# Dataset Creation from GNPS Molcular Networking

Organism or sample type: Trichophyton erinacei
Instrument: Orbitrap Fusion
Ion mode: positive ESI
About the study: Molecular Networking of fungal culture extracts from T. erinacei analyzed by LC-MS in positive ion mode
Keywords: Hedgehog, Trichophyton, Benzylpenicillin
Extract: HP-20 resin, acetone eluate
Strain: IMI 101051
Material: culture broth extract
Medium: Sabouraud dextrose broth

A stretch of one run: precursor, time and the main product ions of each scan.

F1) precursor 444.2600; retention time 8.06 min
mz | 313.127 | 344.237 | 396.193 | 397.134 | 398.032 | 399.130 | 408.232 | 409.152 | 426.235 | 427.150
RA | 3 | 2 | 100 | 15 | 3 | 3 | 30 | 9 | 59 | 13

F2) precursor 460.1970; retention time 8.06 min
mz | 301.124 | 347.172 | 395.225 | 416.156 | 417.149 | 425.108 | 432.197 | 433.236 | 442.197 | 443.147
RA | 10 | 10 | 15 | 12 | 9 | 9 | 18 | 12 | 100 | 67

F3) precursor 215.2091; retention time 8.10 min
mz | 68.014 | 70.058 | 120.131 | 120.914 | 158.089 | 160.120 | 170.088 | 187.199 | 188.172
RA | 7 | 3 | 96 | 2 | 2 | 1 | 15 | 100 | 4

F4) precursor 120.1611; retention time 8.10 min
mz | 79.110 | 91.001 | 93.027 | 103.068 | 104.096
RA | 1 | 1 | 17 | 100 | 3

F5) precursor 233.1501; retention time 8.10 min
mz | 67.971 | 86.041 | 120.121 | 144.122 | 170.120 | 173.101 | 187.148 | 188.126 | 205.114 | 215.078
RA | 5 | 83 | 100 | 1 | 24 | 5 | 9 | 19 | 4 | 7

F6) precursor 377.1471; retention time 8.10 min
mz | 200.079 | 243.097 | 244.048 | 334.121 | 359.099 | 360.060
RA | 2 | 100 | 13 | 2 | 14 | 2

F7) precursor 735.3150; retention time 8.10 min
mz | 620.128 | 645.515 | 688.284 | 691.394 | 698.248 | 699.329 | 700.346 | 716.241 | 717.243 | 718.221
RA | 22 | 22 | 24 | 35 | 39 | 33 | 30 | 100 | 99 | 76

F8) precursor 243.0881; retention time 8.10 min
mz | 158.076 | 172.156 | 198.024 | 200.172 | 215.999 | 226.094
RA | 5 | 80 | 96 | 100 | 12 | 10

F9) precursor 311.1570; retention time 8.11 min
mz | 194.099 | 195.044 | 198.085 | 263.149 | 265.059 | 281.261 | 283.097 | 284.046 | 293.131 | 294.065
RA | 100 | 24 | 64 | 18 | 18 | 24 | 92 | 35 | 100 | 18

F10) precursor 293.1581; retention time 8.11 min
mz | 112.096 | 127.081 | 138.101 | 152.109 | 183.169 | 194.139 | 195.097 | 209.054 | 237.172 | 265.129
RA | 9 | 7 | 10 | 24 | 14 | 100 | 10 | 25 | 11 | 63

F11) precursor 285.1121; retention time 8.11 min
mz | 172.087 | 197.130 | 198.102 | 222.151 | 239.186 | 240.179 | 241.147 | 257.089 | 267.134 | 268.076
RA | 100 | 71 | 24 | 35 | 25 | 40 | 30 | 53 | 58 | 52

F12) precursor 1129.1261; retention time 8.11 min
mz | 377.199 | 753.136 | 986.667 | 996.423 | 1062.299 | 1086.913 | 1092.772 | 1102.193 | 1106.879 | 1112.299
RA | 100 | 65 | 32 | 19 | 21 | 20 | 23 | 49 | 22 | 18

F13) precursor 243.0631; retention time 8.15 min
mz | 172.121 | 173.057 | 198.076 | 199.153 | 200.125 | 201.052 | 216.079 | 217.061 | 226.087 | 226.996
RA | 100 | 12 | 66 | 11 | 68 | 11 | 13 | 1 | 22 | 3

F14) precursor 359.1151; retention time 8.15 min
mz | 228.107 | 243.041 | 244.122 | 252.051 | 281.121 | 316.086 | 317.082 | 323.102 | 341.196 | 342.074
RA | 6 | 100 | 18 | 6 | 6 | 100 | 18 | 10 | 25 | 5

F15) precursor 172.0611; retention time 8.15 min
mz | 116.923 | 144.056 | 145.089 | 146.077 | 156.937 | 157.917
RA | 4 | 3 | 100 | 5 | 21 | 14

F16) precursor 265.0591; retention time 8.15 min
mz | 167.055 | 195.027 | 211.026 | 219.078 | 222.109 | 223.088 | 235.059 | 236.098 | 237.097 | 247.104
RA | 26 | 45 | 30 | 24 | 77 | 100 | 76 | 70 | 77 | 70

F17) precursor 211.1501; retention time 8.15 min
mz | 134.110 | 166.947 | 169.113 | 170.099 | 181.990 | 193.107 | 194.119 | 205.172 | 206.193 | 207.104
RA | 5 | 13 | 68 | 8 | 4 | 100 | 15 | 19 | 30 | 11

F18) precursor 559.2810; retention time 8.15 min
mz | 318.237 | 431.218 | 446.122 | 447.169 | 488.226 | 514.268 | 531.255 | 532.243 | 541.272 | 542.289
RA | 5 | 9 | 14 | 5 | 13 | 10 | 100 | 22 | 36 | 9

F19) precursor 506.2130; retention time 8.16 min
mz | 171.104 | 261.083 | 318.100 | 336.172 | 403.173 | 404.069 | 431.230 | 432.148 | 486.861 | 488.241
RA | 8 | 4 | 57 | 10 | 49 | 8 | 100 | 20 | 4 | 9

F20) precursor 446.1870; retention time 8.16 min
mz | 188.123 | 290.211 | 299.083 | 318.059 | 375.106 | 401.174 | 418.180 | 419.204 | 428.208 | 429.133
RA | 18 | 4 | 3 | 11 | 8 | 16 | 100 | 26 | 14 | 5

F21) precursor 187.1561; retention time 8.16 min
mz | 68.026 | 70.013 | 120.092 | 158.118 | 159.205 | 160.119 | 161.077 | 170.094 | 171.108
RA | 4 | 26 | 30 | 6 | 2 | 92 | 16 | 100 | 17

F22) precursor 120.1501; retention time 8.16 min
mz | 93.011 | 103.132 | 104.066
RA | 11 | 100 | 11

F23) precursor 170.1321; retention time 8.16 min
mz | 70.021 | 86.077 | 91.003 | 141.091 | 141.955 | 143.033 | 143.998 | 153.089 | 154.036 | 155.045
RA | 12 | 7 | 8 | 22 | 14 | 38 | 8 | 100 | 23 | 18

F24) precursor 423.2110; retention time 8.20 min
mz | 279.156 | 357.196 | 358.148 | 387.165 | 404.305 | 405.249
RA | 15 | 100 | 3 | 10 | 2 | 100

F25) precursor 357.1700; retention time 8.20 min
mz | 143.100 | 164.122 | 171.110 | 175.065 | 198.099 | 199.065 | 210.143 | 244.093 | 311.148 | 312.197
RA | 6 | 12 | 14 | 9 | 47 | 7 | 46 | 14 | 100 | 29

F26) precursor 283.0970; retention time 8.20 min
mz | 211.104 | 223.102 | 235.183 | 236.130 | 237.162 | 239.087 | 240.035 | 247.073 | 255.109 | 265.150
RA | 21 | 10 | 23 | 6 | 27 | 100 | 15 | 22 | 4 | 24

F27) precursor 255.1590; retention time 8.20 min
mz | 169.059 | 181.063 | 187.051 | 199.088 | 200.065 | 212.133 | 213.096 | 225.150 | 237.086 | 238.064
RA | 6 | 7 | 14 | 100 | 10 | 25 | 10 | 19 | 23 | 4

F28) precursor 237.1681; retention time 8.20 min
mz | 151.151 | 169.041 | 181.108 | 182.035 | 193.095 | 195.091 | 207.033 | 208.246 | 209.126 | 219.107
RA | 6 | 47 | 100 | 7 | 3 | 20 | 4 | 5 | 5 | 12

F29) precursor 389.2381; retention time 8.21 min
mz | 230.107 | 271.189 | 311.298 | 323.152 | 324.210 | 343.139 | 353.205 | 354.111 | 371.230 | 372.240
RA | 12 | 10 | 6 | 18 | 5 | 5 | 50 | 10 | 100 | 25

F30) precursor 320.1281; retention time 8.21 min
mz | 120.099 | 172.976 | 275.093 | 275.940 | 291.322 | 292.167 | 293.041 | 302.090
RA | 28 | 2 | 69 | 5 | 2 | 100 | 5 | 2

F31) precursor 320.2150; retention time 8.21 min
mz | 107.090 | 161.080 | 162.077 | 163.116 | 175.139 | 176.123 | 177.143 | 207.115 | 274.188 | 275.142
RA | 16 | 53 | 6 | 39 | 43 | 8 | 23 | 7 | 100 | 21

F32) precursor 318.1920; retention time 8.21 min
mz | 175.121 | 204.066 | 270.121 | 272.058 | 273.175 | 276.064 | 290.154 | 291.184 | 300.114 | 301.117
RA | 23 | 38 | 33 | 24 | 20 | 16 | 100 | 58 | 85 | 57

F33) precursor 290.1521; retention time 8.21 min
mz | 163.118 | 177.124 | 178.066 | 242.167 | 244.102 | 245.099 | 246.948 | 262.127 | 263.041 | 272.101
RA | 19 | 26 | 17 | 20 | 22 | 14 | 15 | 100 | 16 | 32

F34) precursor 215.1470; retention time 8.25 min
mz | 67.940 | 69.997 | 120.104 | 121.106 | 145.982 | 170.118 | 171.010 | 187.134 | 188.150 | 197.178
RA | 5 | 2 | 84 | 4 | 1 | 17 | 1 | 100 | 11 | 1

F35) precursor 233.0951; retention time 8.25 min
mz | 68.007 | 86.118 | 120.082 | 170.070 | 173.061 | 187.168 | 188.103 | 203.109 | 205.146 | 215.126
RA | 6 | 79 | 100 | 19 | 12 | 8 | 18 | 3 | 6 | 10

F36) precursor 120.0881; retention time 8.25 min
mz | 92.041 | 93.129 | 94.001 | 103.017 | 104.023 | 114.964
RA | 6 | 24 | 3 | 100 | 5 | 3

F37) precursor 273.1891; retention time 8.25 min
mz | 86.082 | 114.103 | 174.081 | 175.049 | 209.136 | 227.172 | 228.078 | 237.187 | 255.195 | 256.130
RA | 10 | 100 | 26 | 1 | 16 | 88 | 5 | 6 | 85 | 4

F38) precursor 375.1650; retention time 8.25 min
mz | 231.225 | 309.249 | 311.147 | 339.287 | 346.116 | 347.080 | 348.092 | 356.180 | 357.194 | 358.216
RA | 5 | 32 | 10 | 5 | 7 | 6 | 6 | 9 | 100 | 16

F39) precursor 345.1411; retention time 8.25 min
mz | 120.139 | 147.081 | 171.087 | 175.084 | 176.095 | 198.133 | 199.105 | 222.219 | 327.109 | 328.225
RA | 13 | 34 | 10 | 100 | 8 | 92 | 10 | 8 | 12 | 8

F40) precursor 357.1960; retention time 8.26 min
mz | 143.105 | 164.084 | 171.085 | 175.130 | 198.162 | 199.121 | 210.113 | 244.146 | 311.141 | 312.165
RA | 6 | 12 | 14 | 10 | 50 | 11 | 57 | 13 | 100 | 34

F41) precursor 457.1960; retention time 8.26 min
mz | 313.176 | 314.101 | 391.176 | 392.143 | 421.181 | 422.151 | 438.278 | 439.169 | 440.186
RA | 14 | 1 | 79 | 10 | 6 | 1 | 3 | 100 | 11

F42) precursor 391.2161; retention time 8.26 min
mz | 128.076 | 143.130 | 171.106 | 175.108 | 198.114 | 199.114 | 244.153 | 245.114 | 345.180 | 346.146
RA | 7 | 11 | 23 | 10 | 79 | 17 | 100 | 19 | 100 | 38

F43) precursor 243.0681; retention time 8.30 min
mz | 172.122 | 173.084 | 198.111 | 199.120 | 200.078 | 201.125 | 216.099 | 217.018 | 226.068 | 227.029
RA | 100 | 11 | 81 | 10 | 66 | 11 | 13 | 2 | 20 | 5

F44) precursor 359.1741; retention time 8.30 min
mz | 243.122 | 244.056 | 280.163 | 281.274 | 285.032 | 297.019 | 316.113 | 317.104 | 341.091 | 342.134
RA | 99 | 26 | 7 | 12 | 7 | 15 | 100 | 32 | 38 | 12

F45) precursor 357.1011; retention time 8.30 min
mz | 200.079 | 243.101 | 244.106 | 244.741 | 284.080 | 297.054 | 309.137 | 314.027 | 339.098 | 340.162
RA | 5 | 100 | 12 | 5 | 7 | 27 | 7 | 5 | 24 | 12

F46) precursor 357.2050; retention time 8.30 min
mz | 143.028 | 164.140 | 171.101 | 175.109 | 198.103 | 199.071 | 210.184 | 244.066 | 311.168 | 312.152
RA | 5 | 11 | 13 | 8 | 51 | 12 | 62 | 17 | 100 | 38

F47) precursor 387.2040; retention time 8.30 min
mz | 339.232 | 340.217 | 341.148 | 342.142 | 357.196 | 358.164 | 359.186 | 360.169 | 369.159 | 370.157
RA | 100 | 34 | 11 | 10 | 42 | 23 | 19 | 9 | 60 | 27

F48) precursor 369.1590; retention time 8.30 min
mz | 210.166 | 228.173 | 255.092 | 256.052 | 295.216 | 323.126 | 324.137 | 341.172 | 342.082 | 351.139
RA | 50 | 58 | 19 | 17 | 36 | 97 | 38 | 100 | 40 | 96

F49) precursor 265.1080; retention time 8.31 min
mz | 178.063 | 211.125 | 222.131 | 223.078 | 224.097 | 235.109 | 236.110 | 237.167 | 238.106 | 247.100
RA | 27 | 23 | 44 | 57 | 22 | 49 | 44 | 100 | 20 | 66

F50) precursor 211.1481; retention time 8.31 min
mz | 167.029 | 168.007 | 169.089 | 170.087 | 182.091 | 193.056 | 194.072 | 205.112 | 206.047 | 207.129
RA | 21 | 11 | 85 | 14 | 15 | 100 | 20 | 30 | 32 | 17

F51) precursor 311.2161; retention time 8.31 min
mz | 120.120 | 147.083 | 164.076 | 165.034 | 171.084 | 175.071 | 176.021 | 198.120 | 199.108 | 256.146
RA | 8 | 32 | 67 | 12 | 7 | 100 | 15 | 46 | 10 | 22

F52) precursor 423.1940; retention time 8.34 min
mz | 210.114 | 279.218 | 357.140 | 358.055 | 374.157 | 387.180 | 388.044 | 404.266 | 405.237 | 406.227
RA | 1 | 18 | 95 | 6 | 1 | 9 | 1 | 2 | 100 | 6

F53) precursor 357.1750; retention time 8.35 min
mz | 143.016 | 164.051 | 171.053 | 175.103 | 198.110 | 199.071 | 210.168 | 244.049 | 311.191 | 312.162
RA | 7 | 12 | 15 | 9 | 53 | 10 | 47 | 15 | 100 | 27

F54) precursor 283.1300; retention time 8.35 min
mz | 211.111 | 223.137 | 235.110 | 236.069 | 237.150 | 239.119 | 240.080 | 247.073 | 265.140 | 266.071
RA | 23 | 10 | 24 | 7 | 9 | 100 | 17 | 22 | 25 | 5

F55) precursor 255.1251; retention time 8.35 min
mz | 169.072 | 187.101 | 199.135 | 200.154 | 212.183 | 213.115 | 225.177 | 227.109 | 237.067 | 237.988
RA | 7 | 13 | 100 | 9 | 23 | 10 | 25 | 13 | 35 | 13

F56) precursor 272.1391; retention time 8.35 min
mz | 171.073 | 174.046 | 211.172 | 215.091 | 225.128 | 226.073 | 227.142 | 229.022 | 244.130 | 255.121
RA | 30 | 35 | 16 | 100 | 21 | 18 | 17 | 25 | 18 | 64

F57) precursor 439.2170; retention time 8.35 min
mz | 374.175 | 391.177 | 392.164 | 393.182 | 403.173 | 404.219 | 411.194 | 420.347 | 421.174 | 422.193
RA | 5 | 100 | 13 | 5 | 9 | 5 | 4 | 4 | 48 | 20

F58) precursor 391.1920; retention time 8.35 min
mz | 143.066 | 171.031 | 171.966 | 175.092 | 198.135 | 199.110 | 244.123 | 245.055 | 345.145 | 346.161
RA | 9 | 20 | 6 | 11 | 79 | 21 | 100 | 30 | 88 | 53

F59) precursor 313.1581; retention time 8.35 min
mz | 103.016 | 120.143 | 121.083 | 166.035 | 167.130 | 244.061 | 267.155 | 268.033 | 295.228 | 297.143
RA | 3 | 100 | 11 | 33 | 3 | 3 | 13 | 5 | 4 | 3

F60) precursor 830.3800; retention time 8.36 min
mz | 415.104 | 416.262 | 545.176 | 628.218 | 656.317 | 727.321 | 728.177 | 733.357 | 755.365 | 756.230
RA | 29 | 100 | 26 | 27 | 27 | 39 | 20 | 45 | 72 | 40

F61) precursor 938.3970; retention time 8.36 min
mz | 650.235 | 750.497 | 794.173 | 872.313 | 884.338 | 902.395 | 903.286 | 920.372 | 921.388 | 929.245
RA | 10 | 8 | 12 | 21 | 19 | 51 | 12 | 100 | 33 | 7

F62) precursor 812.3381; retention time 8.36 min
mz | 415.172 | 472.196 | 665.193 | 713.295 | 714.309 | 767.514 | 784.356 | 785.436 | 794.282 | 795.256
RA | 9 | 13 | 8 | 25 | 15 | 9 | 56 | 17 | 100 | 42

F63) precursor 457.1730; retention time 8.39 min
mz | 244.083 | 313.166 | 314.039 | 391.177 | 392.182 | 421.172 | 422.201 | 438.436 | 439.196 | 440.207
RA | 1 | 17 | 2 | 75 | 11 | 6 | 1 | 1 | 100 | 12

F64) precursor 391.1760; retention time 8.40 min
mz | 143.053 | 153.049 | 171.058 | 175.110 | 198.074 | 199.068 | 244.111 | 245.103 | 345.124 | 346.144
RA | 12 | 7 | 21 | 9 | 80 | 14 | 93 | 17 | 100 | 36

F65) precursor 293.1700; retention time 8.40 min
mz | 152.089 | 153.041 | 155.065 | 180.125 | 183.094 | 194.165 | 195.203 | 209.122 | 237.107 | 265.094
RA | 95 | 11 | 18 | 27 | 12 | 100 | 9 | 61 | 29 | 69

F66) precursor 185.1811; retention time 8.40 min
mz | 87.104 | 101.121 | 112.108 | 129.053 | 140.087 | 141.112 | 157.140 | 158.117
RA | 2 | 2 | 3 | 8 | 100 | 7 | 30 | 4

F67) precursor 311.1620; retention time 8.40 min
mz | 185.052 | 195.122 | 207.033 | 263.156 | 264.160 | 281.135 | 283.170 | 284.129 | 293.165 | 294.069
RA | 9 | 29 | 7 | 16 | 10 | 12 | 100 | 13 | 87 | 12

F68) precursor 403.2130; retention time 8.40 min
mz | 254.164 | 267.103 | 268.103 | 269.102 | 281.092 | 355.101 | 367.078 | 385.194 | 386.190 | 388.095
RA | 7 | 9 | 100 | 44 | 13 | 13 | 9 | 66 | 27 | 17

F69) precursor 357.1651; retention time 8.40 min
mz | 143.069 | 164.148 | 171.095 | 175.061 | 198.136 | 199.134 | 210.122 | 244.092 | 311.248 | 312.134
RA | 9 | 14 | 14 | 11 | 54 | 11 | 57 | 12 | 100 | 33

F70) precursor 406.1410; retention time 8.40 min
mz | 309.092 | 339.125 | 357.195 | 358.223 | 359.187 | 369.149 | 377.165 | 378.134 | 387.176 | 388.156
RA | 10 | 5 | 100 | 29 | 10 | 13 | 8 | 16 | 88 | 27

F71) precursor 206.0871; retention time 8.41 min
mz | 178.024 | 179.089 | 182.134 | 190.981 | 192.018 | 201.251 | 203.101
RA | 31 | 26 | 38 | 28 | 21 | 26 | 100

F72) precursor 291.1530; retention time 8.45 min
mz | 166.068 | 244.086 | 245.152 | 246.146 | 248.046 | 262.050 | 263.210 | 272.115 | 273.123 | 274.014
RA | 51 | 22 | 55 | 44 | 20 | 39 | 97 | 100 | 92 | 65

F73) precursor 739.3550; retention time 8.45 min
mz | 302.114 | 353.249 | 359.105 | 381.209 | 410.256 | 438.231 | 439.209 | 551.241 | 569.274 | 570.261
RA | 70 | 57 | 17 | 40 | 31 | 100 | 21 | 24 | 89 | 24

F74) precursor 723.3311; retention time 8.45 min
mz | 535.150 | 553.227 | 592.208 | 610.254 | 648.320 | 677.373 | 695.330 | 696.372 | 705.321 | 706.298
RA | 16 | 24 | 13 | 14 | 45 | 18 | 36 | 16 | 100 | 22

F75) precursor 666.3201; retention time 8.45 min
mz | 381.205 | 496.190 | 535.221 | 553.246 | 563.271 | 591.215 | 620.259 | 638.247 | 648.299 | 649.331
RA | 21 | 17 | 15 | 13 | 12 | 58 | 20 | 37 | 100 | 14

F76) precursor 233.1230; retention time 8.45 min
mz | 86.071 | 120.109 | 133.072 | 147.049 | 161.058 | 173.145 | 188.068 | 203.079 | 204.052 | 215.100
RA | 41 | 45 | 16 | 16 | 22 | 13 | 12 | 100 | 39 | 26

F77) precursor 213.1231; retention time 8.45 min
mz | 81.095 | 109.071 | 110.976 | 121.026 | 183.139 | 184.091 | 185.056 | 186.148 | 195.233 | 196.243
RA | 5 | 8 | 4 | 21 | 4 | 100 | 11 | 10 | 6 | 12

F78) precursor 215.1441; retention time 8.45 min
mz | 68.066 | 120.153 | 121.115 | 170.076 | 185.082 | 186.023 | 187.091 | 188.085 | 197.118 | 198.048
RA | 5 | 96 | 6 | 16 | 6 | 5 | 100 | 11 | 4 | 4

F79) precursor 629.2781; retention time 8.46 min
mz | 580.153 | 584.263 | 592.203 | 593.417 | 594.262 | 602.350 | 610.230 | 611.300 | 612.254 | 620.837
RA | 14 | 19 | 19 | 22 | 13 | 15 | 82 | 100 | 23 | 18

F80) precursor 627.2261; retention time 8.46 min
mz | 465.271 | 514.193 | 561.151 | 567.387 | 573.241 | 583.257 | 591.306 | 600.222 | 609.276 | 610.324
RA | 12 | 15 | 14 | 16 | 16 | 14 | 79 | 19 | 100 | 65

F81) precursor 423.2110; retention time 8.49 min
mz | 279.242 | 357.198 | 358.218 | 380.158 | 387.157 | 388.150 | 395.087 | 404.266 | 405.232 | 406.170
RA | 15 | 78 | 5 | 1 | 12 | 2 | 3 | 4 | 100 | 9

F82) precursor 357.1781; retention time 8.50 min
mz | 164.145 | 171.132 | 175.073 | 198.144 | 199.093 | 210.113 | 211.038 | 244.121 | 311.169 | 312.121
RA | 16 | 15 | 12 | 56 | 9 | 55 | 8 | 16 | 100 | 32

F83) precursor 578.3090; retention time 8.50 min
mz | 368.121 | 436.219 | 465.256 | 533.229 | 534.313 | 535.268 | 550.303 | 551.298 | 560.223 | 561.203
RA | 18 | 24 | 52 | 14 | 42 | 20 | 59 | 15 | 100 | 42

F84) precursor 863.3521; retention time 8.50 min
mz | 521.271 | 578.272 | 579.309 | 610.349 | 693.426 | 826.333 | 827.357 | 844.310 | 845.314 | 846.328
RA | 57 | 99 | 19 | 25 | 33 | 36 | 20 | 86 | 100 | 25

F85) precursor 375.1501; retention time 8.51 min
mz | 228.046 | 243.121 | 329.164 | 330.151 | 346.178 | 347.108 | 348.133 | 356.119 | 357.120 | 358.089
RA | 18 | 22 | 16 | 21 | 68 | 58 | 16 | 39 | 100 | 63

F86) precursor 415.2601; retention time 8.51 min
mz | 133.091 | 177.117 | 221.116 | 257.122 | 265.197 | 309.129 | 327.228 | 339.140 | 371.208 | 397.209
RA | 100 | 91 | 43 | 13 | 23 | 32 | 48 | 18 | 56 | 26

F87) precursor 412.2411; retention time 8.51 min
mz | 265.129 | 323.050 | 366.162 | 367.140 | 377.115 | 382.206 | 384.193 | 385.118 | 394.176 | 395.113
RA | 13 | 19 | 23 | 32 | 13 | 26 | 32 | 22 | 80 | 100

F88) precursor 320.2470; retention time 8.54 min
mz | 107.113 | 161.124 | 162.141 | 163.125 | 164.121 | 189.149 | 207.163 | 274.231 | 275.170 | 292.143
RA | 11 | 100 | 14 | 61 | 5 | 5 | 11 | 63 | 13 | 4

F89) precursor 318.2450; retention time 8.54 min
mz | 161.120 | 189.033 | 272.192 | 273.140 | 274.262 | 276.086 | 290.117 | 291.130 | 300.084 | 301.162
RA | 38 | 46 | 44 | 42 | 39 | 28 | 100 | 73 | 93 | 66

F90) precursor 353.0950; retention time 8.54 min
mz | 293.154 | 304.215 | 307.127 | 308.100 | 309.121 | 323.097 | 325.164 | 334.232 | 335.077 | 336.090
RA | 5 | 5 | 100 | 22 | 5 | 15 | 7 | 5 | 39 | 7

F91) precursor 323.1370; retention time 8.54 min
mz | 137.171 | 227.111 | 251.152 | 277.097 | 279.027 | 280.049 | 294.101 | 295.104 | 296.056 | 305.106
RA | 6 | 6 | 8 | 14 | 100 | 26 | 7 | 25 | 6 | 9

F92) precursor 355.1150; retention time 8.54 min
mz | 264.050 | 296.177 | 308.102 | 309.174 | 310.173 | 324.158 | 326.135 | 327.172 | 336.144 | 337.132
RA | 11 | 24 | 100 | 19 | 7 | 13 | 20 | 37 | 49 | 17

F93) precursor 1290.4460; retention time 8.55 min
mz | 730.445 | 1162.427 | 1175.301 | 1176.454 | 1246.522 | 1254.356 | 1255.515 | 1262.475 | 1272.440 | 1273.557
RA | 9 | 13 | 9 | 9 | 16 | 14 | 10 | 13 | 100 | 48

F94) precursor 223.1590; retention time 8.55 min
mz | 167.085 | 168.063 | 185.070 | 194.129 | 195.108 | 196.035 | 205.122 | 206.114 | 207.135 | 218.995
RA | 100 | 15 | 12 | 7 | 26 | 7 | 9 | 16 | 9 | 8

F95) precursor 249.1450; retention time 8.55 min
mz | 134.058 | 176.075 | 190.153 | 193.103 | 206.116 | 207.101 | 221.082 | 222.080 | 231.130 | 232.136
RA | 19 | 100 | 25 | 31 | 30 | 34 | 83 | 34 | 23 | 27

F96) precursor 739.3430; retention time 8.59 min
mz | 302.157 | 353.187 | 359.105 | 381.169 | 410.231 | 438.206 | 439.216 | 551.196 | 569.282 | 570.216
RA | 52 | 43 | 19 | 34 | 25 | 100 | 24 | 23 | 90 | 14

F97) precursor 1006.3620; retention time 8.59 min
mz | 509.250 | 650.289 | 721.322 | 739.294 | 794.317 | 969.500 | 982.725 | 987.346 | 988.385 | 989.321
RA | 43 | 72 | 44 | 100 | 53 | 52 | 39 | 66 | 96 | 45

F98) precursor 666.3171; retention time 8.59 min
mz | 381.179 | 478.216 | 496.312 | 535.220 | 591.223 | 592.290 | 620.331 | 638.330 | 648.311 | 649.333
RA | 22 | 13 | 20 | 17 | 82 | 19 | 16 | 32 | 100 | 22

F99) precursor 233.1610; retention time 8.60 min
mz | 86.019 | 120.090 | 170.081 | 171.079 | 173.121 | 188.081 | 203.101 | 204.111 | 205.125 | 215.110
RA | 53 | 61 | 23 | 12 | 100 | 23 | 48 | 29 | 16 | 19

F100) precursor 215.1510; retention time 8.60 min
mz | 68.078 | 120.144 | 170.101 | 172.141 | 174.030 | 186.237 | 187.176 | 188.121 | 196.111 | 197.114
RA | 4 | 83 | 14 | 4 | 4 | 7 | 100 | 14 | 4 | 4
